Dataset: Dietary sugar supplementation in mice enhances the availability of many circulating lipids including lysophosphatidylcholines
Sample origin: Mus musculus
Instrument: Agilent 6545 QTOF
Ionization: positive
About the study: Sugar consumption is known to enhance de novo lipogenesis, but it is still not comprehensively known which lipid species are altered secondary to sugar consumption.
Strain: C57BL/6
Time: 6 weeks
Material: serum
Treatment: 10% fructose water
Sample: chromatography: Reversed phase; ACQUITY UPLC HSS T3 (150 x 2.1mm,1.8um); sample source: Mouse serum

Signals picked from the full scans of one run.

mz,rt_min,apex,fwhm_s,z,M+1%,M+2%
440.4,23.63,4.1e2,35,-,-,-
997.8,23.63,3.6e2,5,-,-,-
672.4,23.63,3.1e2,4,-,-,-
919.7,23.64,7.5e2,7,1,53,-
988.7,23.64,6.1e2,6,1,70,-
965.8,23.64,4.5e2,14,-,-,-
980.9,23.65,6.4e2,6,1,90,-
937.7,23.65,5.7e2,11,-,-,-
484.4,23.65,5.4e2,39,-,-,-
1014.7,23.65,4.7e2,5,-,-,-
955.9,23.65,3.4e2,3,-,-,-
796.7,23.65,7.2e2,6,1,63,-
946.7,23.65,6.8e2,6,-,-,-
734.6,23.65,3.8e2,2,-,-,-
754.7,23.65,3.7e2,3,-,-,-
686.6,23.66,7.5e2,6,1,50,-
1157.0,23.67,1.2e3,5,1,88,-
906.8,23.67,1.1e3,6,-,-,-
827.7,23.67,8.4e2,4,1,52,-
1055.9,23.67,7.6e2,5,1,104,-
866.8,23.67,4.5e2,9,-,-,-
935.9,23.67,3.9e2,6,-,-,-
889.8,23.67,3.2e2,4,-,-,-
938.7,23.68,4.7e2,10,-,-,-
869.7,23.68,4.6e2,4,-,-,-
890.8,23.68,3.8e2,3,-,-,-
549.5,23.69,5.2e2,4,-,-,-
947.7,23.70,6.7e2,10,-,-,-
283.3,23.70,6.1e2,2,-,-,-
660.5,23.71,4.8e2,181,-,-,-
973.9,23.72,1.6e3,2,-,-,-
895.7,23.72,1.3e3,8,1,65,-
916.8,23.72,1.2e3,5,1,50,-
792.6,23.72,3.1e2,3,-,-,-
577.5,23.73,1.6e3,6,1,41,-
438.4,23.73,2.9e2,3,-,-,-
603.5,23.74,9.5e2,6,1,42,-
857.8,23.74,4.3e2,3,-,-,-
956.9,23.74,1.2e3,5,1,72,-
1098.9,23.74,4.1e2,3,1,77,-
